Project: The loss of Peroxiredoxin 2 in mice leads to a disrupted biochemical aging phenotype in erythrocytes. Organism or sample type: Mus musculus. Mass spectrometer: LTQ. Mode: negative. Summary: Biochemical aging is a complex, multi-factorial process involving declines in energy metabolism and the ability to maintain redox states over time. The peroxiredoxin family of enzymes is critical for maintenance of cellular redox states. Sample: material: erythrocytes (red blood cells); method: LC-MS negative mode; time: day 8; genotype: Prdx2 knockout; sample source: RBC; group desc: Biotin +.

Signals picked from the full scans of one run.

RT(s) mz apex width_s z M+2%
334 373.3 1.9e4 3 - -
334 648.7 1.8e4 6 - -
334 873.6 5.5e4 8 1 -
334 295.4 3.0e4 3 - -
334 172.3 2.8e4 9 - -
334 328.8 1.5e4 2 - -
334 346.4 7.5e4 15 - -
334 404.4 3.0e4 14 - -
334 157.2 2.6e4 5 - -
335 205.2 4.1e5 2 1 4
335 500.3 5.2e4 2 1 -
335 339.3 3.4e4 2 - -
335 524.3 2.9e4 4 1 -
335 314.6 2.5e4 2 - -
335 105.2 1.4e4 15 - -
335 405.5 2.3e4 9 - -
336 599.4 1.6e4 2 - -
336 394.3 2.9e4 2 - -
336 532.2 8.7e4 2 - -
336 311.4 5.5e4 2 1 -
336 409.4 3.8e4 2 - -
336 441.4 2.7e4 2 - -
336 848.2 2.2e4 2 - -
336 886.6 2.1e4 9 - -
336 229.3 2.0e4 2 - -
336 413.4 1.6e4 4 - -
336 415.3 1.5e4 5 - -
337 318.6 3.1e7 2 1 2
337 531.6 9.3e4 4 - -
337 634.7 8.3e4 2 - -
337 660.0 4.4e4 2 - -
337 378.8 4.2e4 3 - -
337 764.5 4.1e4 3 1 -
337 574.3 2.6e4 1 - -
337 784.5 2.5e4 2 - -
337 132.1 2.4e4 2 - -
337 659.2 2.4e4 2 - -
337 747.7 2.2e4 2 1 -
337 740.5 2.1e4 6 - -
337 411.4 1.6e4 3 - -
337 466.4 1.5e4 2 - -
337 480.5 1.4e4 3 - -
337 822.3 1.4e4 4 - -
337 317.8 9.1e6 2 - -
337 637.5 5.4e6 2 1 6
337 636.5 2.5e6 2 - -
337 635.6 1.2e6 2 - -
337 316.8 1.0e6 2 - -
337 364.2 6.6e5 2 1 4
337 363.4 2.2e5 2 - -
337 835.4 8.2e4 6 1 -
337 379.4 4.2e4 2 - -
337 722.5 3.7e4 2 1 15
337 416.3 3.4e4 2 - -
337 664.0 3.1e4 2 1 -
337 402.4 2.9e4 3 - -
337 649.8 2.9e4 3 1 27
337 605.7 2.5e4 2 - -
337 526.1 2.2e4 4 - -
337 650.3 2.1e4 3 - -
337 883.6 2.1e4 7 - -
337 484.3 1.9e4 4 1 -
337 741.6 1.9e4 3 - -
337 141.1 1.7e4 2 - -
338 315.6 8.3e4 2 - -
338 500.3 6.5e4 2 - -
338 856.6 4.2e4 5 1 -
338 378.0 3.6e4 3 - -
338 257.3 2.6e4 2 - -
338 418.3 2.5e4 2 - -
338 469.3 2.4e4 4 - -
338 442.5 2.3e4 2 - -
338 483.4 2.2e4 2 - -
338 870.5 1.5e4 4 1 -
338 127.1 1.5e4 4 - -
338 380.3 1.9e4 9 - -
338 301.3 1.7e4 4 - -
338 485.0 1.5e4 3 - -
338 602.2 2.7e5 2 1 12
338 834.4 1.5e5 6 - -
338 601.3 1.2e5 2 - -
338 600.4 4.2e4 3 - -
338 325.3 3.0e4 2 - -
338 371.5 1.7e4 2 - -
339 283.3 7.4e6 2 1 2
339 566.9 5.3e5 2 1 2
339 329.0 1.1e5 2 1 -
339 106.3 4.4e4 3 - -
339 343.3 2.1e4 2 - -
339 497.0 2.1e4 3 - -
339 629.1 1.8e4 2 1 -
340 862.2 2.5e4 7 - -
340 392.5 1.7e4 9 - -
340 372.7 1.5e4 5 - -
340 349.4 1.5e4 2 1 -
340 662.7 1.6e4 4 1 -
341 446.5 5.7e4 38 - -
341 190.3 2.1e4 13 - -
341 441.4 1.8e4 2 1 -
341 417.3 1.8e4 13 - -
341 782.4 1.5e4 4 1 -
342 820.1 2.8e4 10 1 -
342 406.5 2.1e4 29 - -
342 496.7 8.0e4 1 1 -
342 453.2 4.3e4 2 1 14
342 469.2 2.2e4 2 - -
342 859.8 1.8e4 3 - -
342 528.5 2.1e4 3 - -
343 786.5 1.6e4 6 1 -
343 269.3 3.1e4 48 - -
344 219.2 1.4e5 3 1 -
344 334.6 3.1e4 2 1 -
344 478.3 2.0e4 3 - -
344 479.4 1.6e4 4 1 -
344 355.2 3.2e4 2 - -
344 333.4 3.2e4 25 - -
344 842.1 2.2e4 14 - -
344 346.4 7.5e4 38 - -
345 528.3 2.5e4 2 1 -
346 297.3 4.7e4 5 - -
346 293.3 2.9e4 3 - -
346 129.2 2.1e4 19 - -
346 436.4 1.5e4 1 - -
346 856.1 3.9e4 15 - -
346 134.2 1.6e4 50 - -
346 106.5 8.0e4 6 - -
347 245.3 3.1e4 2 - -
347 443.2 1.6e4 4 1 -
347 179.1 1.6e4 50 - -
347 820.5 1.5e4 4 - -
347 810.4 3.3e5 8 1 14
347 331.3 1.7e5 31 1 -
347 329.3 1.9e4 6 - -
347 718.6 1.9e4 18 - -
347 299.3 1.5e4 3 - -
348 835.1 2.0e4 6 - -
348 887.1 1.7e4 6 - -
348 856.7 2.8e4 3 - -
348 628.3 1.5e4 2 1 -
348 186.1 4.6e4 61 - -
348 478.3 3.6e4 2 - -
348 766.5 2.3e4 12 - -
348 627.3 1.6e4 9 - -
349 778.2 2.0e4 10 - -
349 711.0 1.4e5 2 1 -
349 696.9 4.7e4 2 1 -
350 536.5 3.9e4 10 1 -
350 773.7 2.2e4 9 - -
350 847.4 1.5e4 10 - -
351 777.0 4.0e4 13 - -
351 350.7 7.1e4 2 - -
351 349.5 2.3e4 2 - -
352 763.1 3.7e4 8 1 23
352 152.2 1.6e4 9 - -
352 373.1 1.6e4 4 - -
352 748.6 1.5e4 12 - -
352 447.5 2.4e4 37 - -
353 211.1 1.8e4 39 - -
354 311.4 1.3e5 2 1 -
354 524.8 1.9e4 2 1 -
354 859.6 3.3e4 6 - -
354 517.5 2.0e4 38 - -
354 102.2 1.5e4 47 - -
355 856.4 6.7e4 4 1 -
355 860.1 3.9e4 19 1 -
356 473.7 2.9e4 3 1 -
356 790.5 2.6e4 24 1 -
356 620.7 2.1e4 29 1 -
356 874.6 5.4e4 40 - -
356 460.2 1.5e4 2 - -
357 885.6 1.3e5 8 1 -
357 618.6 3.4e4 3 1 -
357 345.4 2.8e5 38 - -
357 403.4 7.8e4 38 - -
357 367.5 2.5e4 3 - -
358 184.1 4.0e4 66 - -
358 855.8 1.7e4 6 - -
358 789.6 2.7e4 38 - -
358 780.1 1.9e4 10 - -
359 847.2 1.7e4 9 - -
359 106.3 4.8e4 8 - -
359 404.4 3.1e4 38 - -
359 830.9 1.4e4 5 - -
360 862.1 2.3e4 17 - -
360 846.2 2.6e4 16 - -
360 242.3 1.6e4 2 - -
360 397.4 1.5e4 3 - -
360 480.4 9.4e4 2 1 7
360 541.9 3.4e4 2 1 -
360 339.4 2.8e4 3 1 -
361 570.0 3.0e4 2 1 -
361 859.2 2.6e4 8 - -
361 556.0 2.4e4 2 - -
361 282.4 1.7e4 35 - -
362 873.6 7.0e4 40 - -
362 559.5 4.5e4 36 1 -
362 759.6 4.4e4 39 - -
362 885.1 3.7e4 3 - -
362 845.4 1.6e4 16 - -
363 883.7 1.8e4 3 - -
364 880.0 2.6e4 8 - -
364 762.6 2.0e4 8 - -
364 124.1 6.8e4 42 1 -
364 373.3 1.6e4 4 - -
364 165.1 9.0e4 59 - -
366 761.6 1.6e4 25 - -
366 717.6 3.2e4 32 - -
366 146.1 1.9e4 29 - -
367 831.0 2.6e4 3 - -
367 173.0 6.6e4 36 - -
367 646.6 4.3e4 36 1 -
367 884.0 2.2e4 13 - -
367 328.5 1.5e4 3 - -
368 875.6 3.1e4 40 - -
368 722.5 2.4e4 9 - -
368 167.2 1.7e4 40 - -
368 166.1 3.8e4 49 - -
368 648.7 2.5e4 27 - -
368 135.1 2.4e4 67 - -
368 372.7 1.8e4 3 - -
369 834.5 5.8e4 11 - -
369 782.4 4.3e4 3 1 -
369 723.5 1.6e4 7 1 -
369 760.6 3.0e4 24 - -
370 465.4 2.1e5 2 1 11
370 526.8 3.1e4 3 - -
370 183.2 2.8e4 50 - -
371 835.4 2.2e4 9 - -
372 164.1 4.6e4 52 - -
372 328.9 1.5e4 7 - -
372 832.5 2.2e5 6 1 -
372 372.7 1.5e4 8 - -
373 857.5 9.5e4 4 1 -
374 854.4 2.5e5 3 1 16
374 860.8 1.9e4 4 - -
374 876.6 1.6e4 6 - -
375 831.6 1.5e5 19 - -
375 818.2 8.9e4 9 1 -
375 106.2 3.3e4 5 - -
376 409.4 8.9e4 3 1 -
376 835.1 2.2e4 4 - -
376 228.3 1.5e4 14 - -
377 870.2 1.6e4 20 - -
377 821.2 1.6e4 6 - -
378 159.1 3.7e4 26 - -
378 145.0 1.4e5 9 - -
379 151.1 2.0e4 52 - -
380 106.4 2.0e4 2 - -
380 163.2 4.7e4 53 - -
380 258.9 1.6e4 8 - -
380 119.1 1.6e4 44 - -
380 104.2 1.6e4 39 - -
380 144.3 1.6e4 19 - -
381 229.0 2.6e4 10 - -
381 103.2 2.0e4 42 - -
381 161.1 1.9e4 41 - -
382 190.3 3.6e4 5 - -
382 243.2 2.2e4 12 - -
382 137.1 1.8e4 47 - -
394 99.2 1.7e4 26 - -
